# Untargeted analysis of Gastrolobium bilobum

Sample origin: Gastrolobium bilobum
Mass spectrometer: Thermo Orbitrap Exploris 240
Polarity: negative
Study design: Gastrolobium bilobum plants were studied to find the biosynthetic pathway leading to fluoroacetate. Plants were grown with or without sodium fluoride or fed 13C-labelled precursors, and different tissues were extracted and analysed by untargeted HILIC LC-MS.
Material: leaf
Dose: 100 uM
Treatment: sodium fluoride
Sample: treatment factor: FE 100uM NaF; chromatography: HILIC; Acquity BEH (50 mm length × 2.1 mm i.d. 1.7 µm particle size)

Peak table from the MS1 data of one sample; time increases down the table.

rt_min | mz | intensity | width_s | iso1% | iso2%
3.63 | 115.9207 | 3.6e5 | 16 | - | -
3.63 | 130.9396 | 5.9e4 | 2 | - | -
3.66 | 227.0551 | 5.4e4 | 2 | - | -
3.66 | 318.7791 | 5.2e4 | 6 | - | -
3.66 | 174.8640 | 5.4e4 | 11 | - | -
3.67 | 93.0079 | 3.8e5 | 11 | - | -
3.67 | 220.8491 | 5.6e4 | 5 | - | -
3.70 | 104.9288 | 5.6e4 | 1 | - | -
3.70 | 314.8347 | 5.6e4 | 3 | - | -
3.72 | 98.9391 | 3.8e5 | 9 | - | -
3.72 | 102.9378 | 5.3e4 | 14 | - | -
3.73 | 100.9292 | 5.9e4 | 1 | - | -
3.73 | 130.9397 | 5.9e4 | 3 | - | -
3.73 | 68.9958 | 6.6e4 | 5 | - | -
3.75 | 193.9322 | 5.2e4 | 10 | - | -
3.75 | 100.9289 | 5.5e4 | 1 | - | -
